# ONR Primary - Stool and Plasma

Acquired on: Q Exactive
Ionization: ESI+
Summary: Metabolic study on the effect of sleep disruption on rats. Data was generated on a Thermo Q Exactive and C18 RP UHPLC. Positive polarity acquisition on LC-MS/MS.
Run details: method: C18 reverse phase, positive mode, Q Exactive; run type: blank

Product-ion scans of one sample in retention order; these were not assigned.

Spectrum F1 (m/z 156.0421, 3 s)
Low abundance (0-5%): m/z 133.975,74.938,73.938,55.935,149.985,132.959
Less abundant (5-25%): m/z 115.964,74.097,130.063,114.965,132.976,108.959
Abundant (25-100%): m/z 113.964,156.042,72.938,131.974,90.948

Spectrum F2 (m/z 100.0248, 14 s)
Low abundance (0-5%): m/z 95.019,78.010,59.999,58.954,83.015,55.946,71.941,58.961
Less abundant (5-25%): m/z 77.009,58.999,82.014,56.966
Abundant (25-100%): m/z 100.025

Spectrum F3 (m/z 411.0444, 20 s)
Less abundant (5-25%): m/z 177.007,158.996,185.012,116.986,170.997,189.007,84.960
Abundant (25-100%): m/z 291.002,161.012,205.002,248.991,309.013,267.002,223.012,143.001,245.051,203.022,98.976

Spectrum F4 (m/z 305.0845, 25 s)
Less abundant (5-25%): m/z 115.037,159.026,85.029,97.030,70.066
Abundant (25-100%): m/z 305.085

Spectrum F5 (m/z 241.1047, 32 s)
Less abundant (5-25%): m/z 178.122,113.914,190.839,74.061,99.044,87.045,184.063,83.112
Abundant (25-100%): m/z 241.104,196.133

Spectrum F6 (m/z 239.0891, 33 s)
Less abundant (5-25%): m/z 196.133,87.044,222.076,116.967,122.910
Abundant (25-100%): m/z 239.089

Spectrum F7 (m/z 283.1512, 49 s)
Low abundance (0-5%): m/z 75.048
Less abundant (5-25%): m/z 121.028,225.109,153.161,158.879
Abundant (25-100%): m/z 283.151

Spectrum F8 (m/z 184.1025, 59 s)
Less abundant (5-25%): m/z 124.074,57.933
Abundant (25-100%): m/z 184.102,157.065,165.090,123.081,137.060

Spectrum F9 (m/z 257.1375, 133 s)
Low abundance (0-5%): m/z 163.075,141.055,239.126
Less abundant (5-25%): m/z 216.979,158.974,253.000,105.070,140.068,176.985,57.034,186.969,183.102,257.137,138.064
Abundant (25-100%): m/z 234.990,137.060,133.065,165.091

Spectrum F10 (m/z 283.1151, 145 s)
Low abundance (0-5%): m/z 96.124,103.980
Less abundant (5-25%): m/z 265.141
Abundant (25-100%): m/z 283.115

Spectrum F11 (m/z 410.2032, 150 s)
Low abundance (0-5%): m/z 123.062,278.131
Less abundant (5-25%): m/z 410.203,260.151,279.162,347.398,125.027
Abundant (25-100%): m/z 278.161

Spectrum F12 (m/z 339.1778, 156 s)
Low abundance (0-5%): m/z 328.158,254.216,161.896,324.096,79.943,57.954
Less abundant (5-25%): m/z 177.055
Abundant (25-100%): m/z 339.177

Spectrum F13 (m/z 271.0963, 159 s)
Less abundant (5-25%): m/z 155.085,193.064,119.049,153.070,181.065,137.060,239.069,212.082,91.055,242.093,149.060,225.090,121.065
Abundant (25-100%): m/z 271.095,211.075,165.070,183.080,221.059

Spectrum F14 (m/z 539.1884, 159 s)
Low abundance (0-5%): m/z 189.052,491.166,319.000,326.942,309.068,111.015,112.992,59.894
Abundant (25-100%): m/z 539.188,175.036

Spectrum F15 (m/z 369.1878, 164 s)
Less abundant (5-25%): m/z 351.174,163.173,199.224,90.939,284.880,70.066
Abundant (25-100%): m/z 369.187

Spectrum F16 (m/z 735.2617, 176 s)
Less abundant (5-25%): m/z 735.257,385.126,322.758,603.057,155.094,190.001,242.915,629.177,211.924,54.916
Abundant (25-100%): m/z 175.037

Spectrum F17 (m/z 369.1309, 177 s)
Low abundance (0-5%): m/z 85.029,209.077,98.912
Less abundant (5-25%): m/z 202.060,236.139,218.130,237.110,131.050,351.176,70.066
Abundant (25-100%): m/z 369.131

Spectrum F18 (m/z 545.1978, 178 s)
Low abundance (0-5%): m/z 504.513
Less abundant (5-25%): m/z 383.148,382.256
Abundant (25-100%): m/z 545.199

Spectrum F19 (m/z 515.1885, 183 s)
Low abundance (0-5%): m/z 137.059,271.098,290.780,133.028,94.906
Less abundant (5-25%): m/z 177.055,151.039,273.111,140.068,149.060
Abundant (25-100%): m/z 515.188

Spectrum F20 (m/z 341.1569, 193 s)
Low abundance (0-5%): m/z 245.070,291.102,309.164,305.349,211.071,97.065,235.279,131.050,229.131,65.089,63.915
Less abundant (5-25%): m/z 267.156,137.060
Abundant (25-100%): m/z 341.157

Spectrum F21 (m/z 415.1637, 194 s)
Low abundance (0-5%): m/z 246.073,268.085,264.083,286.096,209.048,189.043
Less abundant (5-25%): m/z 227.059
Abundant (25-100%): m/z 245.069,263.080,415.163

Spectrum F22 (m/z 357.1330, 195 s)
Less abundant (5-25%): m/z 55.019,327.123,161.059,249.091,165.055,175.076,147.044,321.111
Abundant (25-100%): m/z 203.070,137.060,215.070,357.130,309.112,107.049,277.086,307.097,177.054,185.060

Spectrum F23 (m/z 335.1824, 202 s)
Low abundance (0-5%): m/z 314.221,224.887,85.116,99.045
Abundant (25-100%): m/z 335.182

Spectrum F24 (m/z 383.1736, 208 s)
Low abundance (0-5%): m/z 107.050,219.028,293.080,248.087,165.018,323.093,167.032
Less abundant (5-25%): m/z 269.081,231.029,261.039,211.063,183.029,230.078,191.033,335.090,249.040
Abundant (25-100%): m/z 229.074,247.085

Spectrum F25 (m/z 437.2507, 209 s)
Low abundance (0-5%): m/z 123.044,285.080,433.289,305.072,399.664,123.959,193.971,165.822,52.970,81.112
Less abundant (5-25%): m/z 191.033,419.244,147.044
Abundant (25-100%): m/z 437.253

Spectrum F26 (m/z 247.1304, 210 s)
Low abundance (0-5%): m/z 168.826,95.086,58.043,74.976,57.888
Less abundant (5-25%): m/z 124.087,229.075,176.955
Abundant (25-100%): m/z 247.130

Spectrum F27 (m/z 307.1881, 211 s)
Low abundance (0-5%): m/z 66.091
Less abundant (5-25%): m/z 95.086,289.181,109.065,123.081,263.225,114.103,236.162,162.903,62.012,260.779,147.117
Abundant (25-100%): m/z 307.188

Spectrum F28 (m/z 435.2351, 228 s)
Low abundance (0-5%): m/z 221.082,177.054,128.931,355.165,205.088,228.006,343.064,54.978
Less abundant (5-25%): m/z 181.050,209.079,167.071,233.080,417.150
Abundant (25-100%): m/z 435.236

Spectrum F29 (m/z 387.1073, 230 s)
Less abundant (5-25%): m/z 150.067,167.070,147.044,179.034,149.059,107.049,337.071,233.044,163.074,221.044,161.024
Abundant (25-100%): m/z 387.105,207.029,131.049,137.059,263.056,209.045,162.068

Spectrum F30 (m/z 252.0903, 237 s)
Low abundance (0-5%): m/z 95.086,185.085,186.800,114.137
Less abundant (5-25%): m/z 221.106,56.965,248.088
Abundant (25-100%): m/z 247.085,229.074,203.095

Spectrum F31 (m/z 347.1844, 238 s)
Low abundance (0-5%): m/z 245.119,241.158,145.101,173.097,171.081
Less abundant (5-25%): m/z 283.168,161.060,159.080,227.107,219.102,330.178,202.093,213.091,301.180,107.085
Abundant (25-100%): m/z 201.091,329.174,347.183

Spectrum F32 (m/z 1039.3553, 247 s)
Less abundant (5-25%): m/z 456.132,293.078,853.779,893.641,157.820,486.208,298.253,502.903,142.096,205.881,74.949
Abundant (25-100%): m/z 455.131

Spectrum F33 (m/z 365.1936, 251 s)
Low abundance (0-5%): m/z 347.184,201.091,195.100,197.076,236.255,132.082,57.997,75.903
Abundant (25-100%): m/z 365.192

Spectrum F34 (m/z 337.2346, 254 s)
Less abundant (5-25%): m/z 222.185,320.186,293.221,305.172,331.065,159.116,86.029
Abundant (25-100%): m/z 337.234

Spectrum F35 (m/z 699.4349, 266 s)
Low abundance (0-5%): m/z 388.208,251.095,259.121,241.110,247.086
Less abundant (5-25%): m/z 269.106,351.183,333.172,370.200,229.074,287.115,410.222
Abundant (25-100%): m/z 369.194,387.205

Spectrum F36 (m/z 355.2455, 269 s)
Low abundance (0-5%): m/z 235.074,183.029,252.078,327.122,201.055,55.019,267.101,277.086,285.075,165.018,121.029,263.070,245.080,207.082
Less abundant (5-25%): m/z 323.090,295.097,137.059
Abundant (25-100%): m/z 355.245

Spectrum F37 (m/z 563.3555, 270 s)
Less abundant (5-25%): m/z 447.273,121.028,505.312,360.228,279.036,146.859,322.333,164.005,70.098,63.009,57.999
Abundant (25-100%): m/z 563.357

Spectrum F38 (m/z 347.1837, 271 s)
Low abundance (0-5%): m/z 227.106,301.180,241.159,314.109,213.126,213.091
Less abundant (5-25%): m/z 330.178,283.169
Abundant (25-100%): m/z 347.183,329.174,201.091

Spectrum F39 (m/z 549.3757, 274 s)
Less abundant (5-25%): m/z 131.049,193.085,287.802,139.112,155.086
Abundant (25-100%): m/z 549.377

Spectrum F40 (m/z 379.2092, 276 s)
Low abundance (0-5%): m/z 211.093,127.111,119.086,316.695,349.800,193.085,97.900,83.894
Less abundant (5-25%): m/z 335.279,114.103,333.202
Abundant (25-100%): m/z 379.209

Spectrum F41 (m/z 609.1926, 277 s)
Low abundance (0-5%): m/z 131.049,167.032,393.785
Less abundant (5-25%): m/z 609.195,313.089,462.144,373.123
Abundant (25-100%): m/z 461.142

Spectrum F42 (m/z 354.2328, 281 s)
Low abundance (0-5%): m/z 252.077,289.229,183.029,270.786,57.034,81.071,181.088,337.111,128.958,194.236,91.030
Less abundant (5-25%): m/z 322.115,323.090,201.055,285.075,137.060,295.095
Abundant (25-100%): m/z 354.233

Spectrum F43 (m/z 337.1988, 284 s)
Low abundance (0-5%): m/z 277.085,103.055,319.226,155.057
Less abundant (5-25%): m/z 131.049
Abundant (25-100%): m/z 337.199

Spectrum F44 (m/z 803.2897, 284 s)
Less abundant (5-25%): m/z 393.132,175.037,694.572,121.030,307.791,61.939,154.124,88.975,120.986,67.100
Abundant (25-100%): m/z 205.047

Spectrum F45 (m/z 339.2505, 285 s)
Low abundance (0-5%): m/z 219.082,137.060,279.100,141.018,321.114,247.076,247.771,71.086
Less abundant (5-25%): m/z 270.085,307.097,235.097,184.033
Abundant (25-100%): m/z 269.081,339.251,183.029,165.018

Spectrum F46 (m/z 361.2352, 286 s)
Low abundance (0-5%): m/z 213.031,74.091
Less abundant (5-25%): m/z 167.070,312.150,118.156
Abundant (25-100%): m/z 361.235

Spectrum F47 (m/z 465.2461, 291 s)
Low abundance (0-5%): m/z 103.922
Less abundant (5-25%): m/z 305.136,217.143,132.886,285.194,81.071,270.112
Abundant (25-100%): m/z 465.244,249.110

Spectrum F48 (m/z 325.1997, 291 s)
Less abundant (5-25%): m/z 93.070,81.071,71.086,163.112,123.081,135.117,107.086,97.065,109.101,91.055,95.086,107.050,79.054,145.101,265.086,199.826,230.243
Abundant (25-100%): m/z 325.200

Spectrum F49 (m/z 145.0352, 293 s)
Low abundance (0-5%): m/z 117.070,145.035,102.971,99.045,105.070,104.009
Less abundant (5-25%): m/z 84.960,121.966,97.008
Abundant (25-100%): m/z 122.019

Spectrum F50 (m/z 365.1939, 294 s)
Less abundant (5-25%): m/z 307.271,262.214,126.053,347.185,240.233,109.950,356.973,69.929,213.934,148.169,288.225,53.936,139.911,261.942,82.908
Abundant (25-100%): m/z 365.193

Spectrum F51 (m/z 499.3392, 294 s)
Less abundant (5-25%): m/z 486.658,397.786,183.949,465.698,233.923,188.788,55.055
Abundant (25-100%): m/z 499.339

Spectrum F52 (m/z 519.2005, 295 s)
Less abundant (5-25%): m/z 267.101,161.060,488.179,131.049,121.029,162.067,151.039,133.064,147.044,145.064,175.076,321.111,251.068,105.071,177.055,184.072
Abundant (25-100%): m/z 137.060,487.175

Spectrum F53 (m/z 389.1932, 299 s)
Less abundant (5-25%): m/z 131.049,137.060,235.095,133.102,111.080,322.784,353.362,94.001,71.881
Abundant (25-100%): m/z 389.191

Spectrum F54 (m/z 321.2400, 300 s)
Less abundant (5-25%): m/z 107.086,303.196,289.085,231.053,275.200,261.091,149.096,83.086,81.071,121.101,135.080,257.189,118.889,147.117,161.132,207.066
Abundant (25-100%): m/z 321.240,167.106

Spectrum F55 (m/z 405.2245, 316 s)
Abundant (25-100%): m/z 262.936,183.138,133.101,80.104

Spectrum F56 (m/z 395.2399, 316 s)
Low abundance (0-5%): m/z 56.890
Less abundant (5-25%): m/z 71.086,107.086,81.070,107.134,85.038,67.055
Abundant (25-100%): m/z 395.244

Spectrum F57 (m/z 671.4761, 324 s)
Low abundance (0-5%): m/z 356.219,319.194,671.473
Less abundant (5-25%): m/z 337.204,374.229,396.242
Abundant (25-100%): m/z 373.226,355.215

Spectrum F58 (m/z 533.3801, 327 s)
Low abundance (0-5%): m/z 368.120,108.907,346.939,377.317,463.948,79.073,133.101,104.934,229.847
Abundant (25-100%): m/z 533.381

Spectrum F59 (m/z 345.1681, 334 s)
Low abundance (0-5%): m/z 109.052,106.107,52.933
Less abundant (5-25%): m/z 121.028,191.070,217.086,267.174,295.092,81.071,184.074,131.049,83.086,111.044,72.882
Abundant (25-100%): m/z 345.168,313.106

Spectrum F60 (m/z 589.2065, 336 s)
Less abundant (5-25%): m/z 161.060,325.143,205.049,189.090,175.075,343.154,297.112,177.091,293.116,163.075,201.054,151.076,315.123,313.143,265.085
Abundant (25-100%): m/z 189.054,137.060,247.060
